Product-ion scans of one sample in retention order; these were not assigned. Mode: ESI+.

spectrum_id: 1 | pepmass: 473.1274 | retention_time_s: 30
"Ion m/z","I"
"473.127","100"
"347.094","32"
"237.124","13"
"203.024","4"
"132.102","3"
//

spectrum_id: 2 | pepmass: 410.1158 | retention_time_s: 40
"Ion m/z","I"
"360.069","4"
"359.065","24"
"335.063","5"
"319.057","4"
"318.059","15"
"317.055","100"
"299.045","16"
"237.028","7"
"219.018","4"
"81.034","12"
//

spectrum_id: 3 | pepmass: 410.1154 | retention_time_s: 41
"Ion m/z","I"
"360.068","5"
"359.064","23"
"335.064","4"
"318.058","12"
"317.055","100"
"299.044","15"
"280.073","3"
"237.029","9"
"219.017","4"
"81.034","16"
//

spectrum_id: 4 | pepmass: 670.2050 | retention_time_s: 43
"Ion m/z","I"
"623.033","14"
"622.029","100"
"540.008","3"
"360.066","8"
"359.065","82"
"318.062","4"
"317.056","23"
"280.071","41"
"81.034","13"
//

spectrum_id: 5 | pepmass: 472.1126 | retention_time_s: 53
"Ion m/z","I"
"365.053","4"
"357.053","5"
"353.058","5"
"292.090","8"
"291.088","46"
"237.030","12"
"219.020","6"
"207.066","9"
"166.059","5"
"165.053","21"
"147.045","10"
"140.042","6"
"139.038","100"
"123.045","26"
//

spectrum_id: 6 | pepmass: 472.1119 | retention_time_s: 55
"Ion m/z","I"
"292.087","8"
"291.087","64"
"291.022","6"
"273.075","7"
"267.021","4"
"255.040","4"
"239.030","5"
"237.029","8"
"219.017","13"
"207.066","12"
"165.057","22"
"147.042","9"
"139.039","100"
"123.044","28"
//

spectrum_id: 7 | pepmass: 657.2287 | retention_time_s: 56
"Ion m/z","I"
"291.087","4"
"206.100","6"
"205.098","38"
"189.074","12"
"188.071","100"
"146.061","6"
//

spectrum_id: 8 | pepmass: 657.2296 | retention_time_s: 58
"Ion m/z","I"
"291.089","3"
"206.099","5"
"205.098","35"
"189.074","14"
"188.071","100"
"146.061","6"
"139.040","3"
//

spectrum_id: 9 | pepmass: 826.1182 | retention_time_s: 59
"Ion m/z","I"
"623.032","15"
"622.030","100"
"205.097","15"
"189.076","4"
"188.071","29"
//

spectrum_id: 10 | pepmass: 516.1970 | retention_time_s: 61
"Ion m/z","I"
"205.097","25"
"189.075","9"
"188.071","100"
"188.019","4"
"159.093","6"
"146.060","15"
//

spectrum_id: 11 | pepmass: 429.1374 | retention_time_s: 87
"Ion m/z","I"
"429.137","100"
"427.157","7"
"318.064","2"
"317.055","21"
"299.048","4"
"283.080","4"
"237.028","5"
"219.016","3"
"140.067","3"
"85.030","3"
"81.035","4"
//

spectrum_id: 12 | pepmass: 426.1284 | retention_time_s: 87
"Ion m/z","I"
"318.060","10"
"317.055","100"
"299.044","14"
"237.029","17"
"219.018","10"
"200.984","8"
"189.008","6"
"147.064","6"
"129.052","25"
"85.030","20"
"81.034","13"
//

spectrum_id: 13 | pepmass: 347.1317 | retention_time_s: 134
"Ion m/z","I"
"347.131","37"
"302.130","11"
"301.124","100"
"285.136","7"
"237.028","4"
"203.053","14"
"191.058","4"
"185.078","16"
"185.039","5"
"98.975","5"
//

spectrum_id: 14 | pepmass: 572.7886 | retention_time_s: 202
"Ion m/z","I"
"572.789","100"
"563.780","4"
"558.268","4"
"516.759","5"
"516.245","10"
"515.336","6"
"493.253","5"
"478.735","5"
"451.259","4"
"328.198","9"
"267.054","4"
"255.113","4"
"115.087","4"
"112.086","6"
//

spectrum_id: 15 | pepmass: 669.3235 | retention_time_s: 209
"Ion m/z","I"
"669.324","30"
"623.030","14"
"622.030","100"
"488.243","7"
"409.206","7"
"360.192","29"
"310.137","15"
"293.115","13"
"292.131","13"
"262.127","10"
"261.123","64"
"233.127","53"
"228.134","15"
"136.075","15"
//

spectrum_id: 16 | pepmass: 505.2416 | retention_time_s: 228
"Ion m/z","I"
"505.240","100"
"503.239","6"
"296.079","6"
"279.099","10"
"251.110","5"
"194.080","5"
"161.064","5"
"137.061","21"
"121.049","4"
"120.045","56"
//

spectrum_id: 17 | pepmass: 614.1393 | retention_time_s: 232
"Ion m/z","I"
"531.083","8"
"471.114","7"
"460.080","8"
"403.034","21"
"379.034","38"
"361.024","24"
"332.104","8"
"331.100","60"
"326.067","29"
"309.037","7"
"308.030","9"
"303.055","11"
"288.058","15"
"287.055","100"
//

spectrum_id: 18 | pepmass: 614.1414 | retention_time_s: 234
"Ion m/z","I"
"403.034","15"
"379.034","26"
"361.025","25"
"332.104","9"
"331.101","100"
"326.068","33"
"309.034","22"
"308.028","9"
"303.049","19"
"289.077","8"
"288.056","10"
"287.055","85"
"253.038","14"
"85.029","12"
//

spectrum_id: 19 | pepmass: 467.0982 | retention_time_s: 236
"Ion m/z","I"
"467.096","5"
"465.267","11"
"435.071","19"
"316.056","9"
"315.051","41"
"313.038","5"
"303.050","6"
"297.038","7"
"287.058","5"
"285.032","6"
"284.027","15"
"283.023","100"
"123.045","5"
"120.086","4"
//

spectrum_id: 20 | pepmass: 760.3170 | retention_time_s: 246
"Ion m/z","I"
"285.185","6"
"282.103","5"
"252.088","41"
"235.078","10"
"234.076","76"
"216.065","24"
"121.045","4"
"120.044","81"
"98.032","7"
"97.028","100"
//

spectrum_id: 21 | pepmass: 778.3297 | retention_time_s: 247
"Ion m/z","I"
"414.142","13"
"347.186","5"
"267.169","5"
"253.093","5"
"252.087","41"
"235.082","14"
"234.075","75"
"216.064","24"
"150.054","6"
"121.049","5"
"120.044","70"
"97.028","100"
//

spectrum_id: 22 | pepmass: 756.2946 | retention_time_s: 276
"Ion m/z","I"
"687.162","10"
"581.266","10"
"580.761","8"
"580.265","32"
"572.257","17"
"571.760","21"
"571.257","40"
"525.115","22"
"423.081","12"
"345.088","10"
"344.086","100"
"326.073","9"
"263.058","17"
"254.055","10"
//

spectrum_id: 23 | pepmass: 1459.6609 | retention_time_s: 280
"Ion m/z","I"
"811.446","8"
"649.395","9"
"631.385","8"
"613.373","12"
"456.356","29"
"455.352","100"
"438.345","11"
"437.342","37"
"339.093","10"
"326.116","8"
"325.113","63"
"321.082","15"
"163.060","36"
"145.050","22"
//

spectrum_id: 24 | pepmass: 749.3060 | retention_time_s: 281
"Ion m/z","I"
"687.165","12"
"581.267","14"
"580.767","31"
"580.264","43"
"572.259","5"
"571.762","13"
"571.261","22"
"525.113","25"
"423.081","14"
"345.090","9"
"344.087","100"
"335.082","14"
"263.061","15"
"145.050","7"
//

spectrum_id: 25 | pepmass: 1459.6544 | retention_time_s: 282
"Ion m/z","I"
"649.388","8"
"631.384","8"
"613.373","12"
"456.356","33"
"455.352","100"
"438.345","13"
"437.342","44"
"397.309","10"
"339.092","10"
"326.117","10"
"325.113","66"
"321.082","15"
"163.061","43"
"145.049","29"
//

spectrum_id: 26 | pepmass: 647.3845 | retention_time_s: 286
"Ion m/z","I"
"469.332","20"
"441.336","53"
"424.331","20"
"423.328","100"
"395.330","55"
"302.164","16"
"247.170","17"
"221.153","24"
"216.112","16"
"203.178","22"
"189.163","29"
"187.145","17"
"169.133","22"
"145.048","20"
//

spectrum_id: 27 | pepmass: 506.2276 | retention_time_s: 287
"Ion m/z","I"
"441.340","5"
"423.326","8"
"321.050","20"
"280.042","8"
"279.039","100"
"261.028","16"
"237.028","22"
"219.019","11"
"203.177","9"
"189.165","8"
"187.147","5"
"175.148","6"
"119.087","5"
"85.031","5"
//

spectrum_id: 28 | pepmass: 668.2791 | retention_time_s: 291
"Ion m/z","I"
"666.320","10"
"665.305","15"
"622.027","51"
"526.117","13"
"525.111","87"
"490.234","28"
"423.082","27"
"381.070","10"
"272.065","16"
"263.060","100"
"254.055","14"
"203.181","10"
"191.039","11"
"145.049","10"
//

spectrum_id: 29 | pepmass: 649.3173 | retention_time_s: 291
"Ion m/z","I"
"649.319","100"
"349.111","4"
"347.094","18"
"187.087","2"
"163.062","4"
//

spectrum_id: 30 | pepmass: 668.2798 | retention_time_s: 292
"Ion m/z","I"
"623.038","14"
"622.027","68"
"526.116","21"
"525.114","100"
"490.233","32"
"483.104","13"
"423.079","18"
"381.068","17"
"335.029","18"
"279.039","18"
"272.063","14"
"263.061","94"
"254.057","13"
"145.049","17"
//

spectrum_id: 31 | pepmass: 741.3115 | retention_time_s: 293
"Ion m/z","I"
"687.162","17"
"573.272","9"
"572.772","16"
"572.268","26"
"564.259","16"
"563.763","40"
"563.260","38"
"525.111","19"
"423.083","14"
"345.092","10"
"344.088","100"
"335.081","8"
"263.061","17"
"254.054","9"
//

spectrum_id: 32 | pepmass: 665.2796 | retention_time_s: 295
"Ion m/z","I"
"665.282","49"
"623.296","6"
"623.029","6"
"622.291","41"
"622.028","99"
"621.287","100"
"603.283","14"
"423.080","6"
"353.093","10"
"336.103","7"
"335.096","44"
"317.077","13"
"272.064","13"
"263.059","10"
//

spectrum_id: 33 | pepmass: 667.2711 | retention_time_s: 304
"Ion m/z","I"
"623.030","21"
"622.029","100"
"595.081","6"
"381.072","11"
"363.057","39"
"321.050","19"
"279.037","19"
"219.018","14"
"203.180","6"
"203.020","7"
"185.010","7"
"177.005","6"
"127.034","7"
"85.029","8"
//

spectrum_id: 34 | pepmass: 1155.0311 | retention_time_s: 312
"Ion m/z","I"
"819.452","42"
"619.415","40"
"618.406","56"
"601.405","74"
"600.400","100"
"599.395","77"
"582.386","43"
"456.358","50"
"455.350","79"
"439.347","31"
"438.344","45"
"437.343","60"
"410.350","38"
"141.018","54"
//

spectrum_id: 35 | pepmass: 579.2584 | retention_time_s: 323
"Ion m/z","I"
"439.357","13"
"437.062","10"
"401.212","18"
"363.062","40"
"335.029","100"
"321.050","18"
"279.039","81"
"261.029","15"
"245.033","12"
"237.026","10"
"219.016","18"
"191.182","9"
"145.049","22"
"127.039","14"
//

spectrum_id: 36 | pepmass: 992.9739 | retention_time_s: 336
"Ion m/z","I"
"658.401","23"
"657.398","58"
"655.382","11"
"571.084","30"
"538.100","14"
"537.104","100"
"507.230","10"
"506.731","16"
"506.229","66"
"481.357","18"
"455.075","13"
"424.367","11"
"423.359","25"
"361.076","49"
//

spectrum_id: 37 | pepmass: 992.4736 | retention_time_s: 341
"Ion m/z","I"
"823.926","12"
"823.433","10"
"658.397","22"
"657.403","100"
"654.891","31"
"654.387","21"
"571.084","17"
"537.106","26"
"506.712","9"
"506.225","51"
"481.370","15"
"441.371","13"
"424.367","13"
"423.361","28"
//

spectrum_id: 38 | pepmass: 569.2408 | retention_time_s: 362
"Ion m/z","I"
"489.224","5"
"395.050","6"
"379.032","5"
"351.181","5"
"335.223","5"
"287.149","16"
"286.145","100"
"286.074","5"
"202.063","5"
"201.055","17"
//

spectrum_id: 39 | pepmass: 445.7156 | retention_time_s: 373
"Ion m/z","I"
"353.037","9"
"336.032","10"
"335.028","91"
"280.044","18"
"279.039","100"
"261.031","21"
"237.029","36"
"219.019","18"
"215.180","11"
"207.035","13"
"201.008","13"
"189.163","8"
"135.117","9"
"121.099","10"
//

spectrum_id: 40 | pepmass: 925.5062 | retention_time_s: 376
"Ion m/z","I"
"599.395","8"
"567.405","7"
"425.369","5"
"424.367","33"
"423.363","100"
"406.356","8"
"405.352","24"
"365.321","6"
"217.196","9"
"203.180","7"
"201.164","6"
"145.050","28"
"141.018","13"
"127.039","11"
//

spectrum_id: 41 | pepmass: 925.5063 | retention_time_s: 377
"Ion m/z","I"
"599.395","8"
"567.404","7"
"425.370","5"
"424.366","33"
"423.363","100"
"406.356","8"
"405.352","25"
"365.321","6"
"217.195","10"
"203.180","9"
"201.164","7"
"145.049","29"
"141.018","15"
"127.039","13"
//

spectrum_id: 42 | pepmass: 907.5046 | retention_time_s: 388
"Ion m/z","I"
"601.409","7"
"426.383","6"
"425.379","20"
"408.371","34"
"407.368","100"
"217.195","19"
"205.195","7"
"203.180","12"
"191.180","14"
"189.164","12"
"177.163","9"
"163.061","6"
"145.050","33"
"141.018","9"
//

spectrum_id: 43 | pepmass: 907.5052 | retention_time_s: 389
"Ion m/z","I"
"601.411","7"
"426.382","7"
"425.379","21"
"408.372","33"
"407.368","100"
"217.195","22"
"205.196","8"
"203.180","16"
"201.164","6"
"191.180","15"
"189.164","13"
"177.164","11"
"145.050","34"
"141.018","11"
//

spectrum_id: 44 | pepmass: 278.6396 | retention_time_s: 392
"Ion m/z","I"
"258.038","10"
"240.097","13"
"216.979","27"
"198.968","16"
"190.963","12"
"184.073","100"
"180.958","18"
"172.951","13"
"149.011","17"
"136.930","22"
"131.001","14"
"125.000","24"
"112.990","17"
"104.106","30"
//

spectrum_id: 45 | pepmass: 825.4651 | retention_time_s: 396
"Ion m/z","I"
"581.378","8"
"469.366","21"
"451.357","7"
"424.366","26"
"423.364","100"
"405.352","22"
"243.211","9"
"229.193","7"
"217.193","8"
"215.181","10"
"203.179","6"
"189.163","8"
"159.031","12"
"141.020","23"
//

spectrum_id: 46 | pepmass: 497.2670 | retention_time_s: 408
"Ion m/z","I"
"475.204","5"
"474.201","23"
"473.199","100"
"458.237","14"
"457.232","79"
"455.189","8"
"439.223","10"
"417.165","5"
"338.275","7"
"337.275","24"
"337.204","12"
"228.982","6"
"195.002","11"
"120.965","7"
//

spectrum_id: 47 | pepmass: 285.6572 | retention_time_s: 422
"Ion m/z","I"
"228.979","34"
"216.976","52"
"210.968","24"
"198.968","37"
"190.964","30"
"184.074","100"
"180.956","28"
"172.952","41"
"154.943","31"
"149.012","39"
"136.932","52"
"131.001","29"
"124.997","27"
"104.106","59"
//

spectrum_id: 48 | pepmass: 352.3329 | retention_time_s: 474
"Ion m/z","I"
"352.332","38"
"294.295","6"
"293.297","29"
"292.301","100"
"83.051","10"
//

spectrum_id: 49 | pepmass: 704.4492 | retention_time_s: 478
"Ion m/z","I"
"704.456","17"
"702.456","3"
"605.551","7"
"604.533","9"
"603.538","20"
"389.304","4"
"339.290","6"
"266.256","4"
"185.076","9"
"184.074","100"
//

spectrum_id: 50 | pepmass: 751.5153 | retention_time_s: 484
"Ion m/z","I"
"751.518","100"
"579.536","3"
"578.520","4"
"577.517","12"
"247.210","3"
"184.074","9"
//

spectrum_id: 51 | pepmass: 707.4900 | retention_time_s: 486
"Ion m/z","I"
"707.492","100"
"184.076","6"
//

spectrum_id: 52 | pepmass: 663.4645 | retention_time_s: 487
"Ion m/z","I"
"663.466","100"
"622.025","3"
"519.402","3"
"184.074","4"
//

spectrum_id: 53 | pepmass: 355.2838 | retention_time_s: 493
"Ion m/z","I"
"355.281","100"
"338.377","5"
"336.191","7"
"335.193","30"
"317.181","26"
//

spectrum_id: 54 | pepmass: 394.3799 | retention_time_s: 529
"Ion m/z","I"
"394.381","100"
"363.357","7"
"362.355","44"
"320.328","9"
"294.293","3"
"293.289","3"
"70.066","13"
//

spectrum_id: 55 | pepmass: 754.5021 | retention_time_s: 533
"Ion m/z","I"
"612.474","3"
"611.462","12"
"597.484","9"
"596.477","47"
"595.473","100"
"593.450","6"
"337.274","4"
"335.260","5"
"315.232","8"
"263.238","4"
"259.206","8"
"184.074","23"
"159.119","3"
"133.101","4"
//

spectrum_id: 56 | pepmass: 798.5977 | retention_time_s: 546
"Ion m/z","I"
"795.541","3"
"778.533","4"
"659.590","8"
"658.582","20"
"657.583","41"
"185.078","7"
"184.074","100"
//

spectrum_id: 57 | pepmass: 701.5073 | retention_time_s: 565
"Ion m/z","I"
"605.544","6"
"604.536","13"
"603.534","28"
"602.522","6"
"601.527","10"
"600.507","3"
"585.413","3"
"341.308","4"
"339.290","5"
"265.251","7"
"185.075","4"
"184.074","100"
"109.101","3"
//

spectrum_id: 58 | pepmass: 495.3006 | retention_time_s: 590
"Ion m/z","I"
"495.301","100"
"109.100","3"
//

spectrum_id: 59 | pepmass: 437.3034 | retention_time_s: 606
"Ion m/z","I"
"437.301","19"
"191.034","5"
"174.027","11"
"173.021","100"
//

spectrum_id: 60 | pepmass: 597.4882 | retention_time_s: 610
"Ion m/z","I"
"597.489","100"
"595.490","19"
"263.236","13"
"261.225","15"
"175.149","7"
"161.135","6"
"147.116","7"
"135.117","17"
"133.100","6"
"121.102","22"
"109.100","18"
"107.085","7"
"95.086","18"
"93.070","10"
//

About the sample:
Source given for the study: food metagenome
Instrument: maXis
Method: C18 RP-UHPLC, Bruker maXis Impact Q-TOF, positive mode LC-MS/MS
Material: food and beverage
Extract: ethanol
Study: Global Foodomics dataset 3500
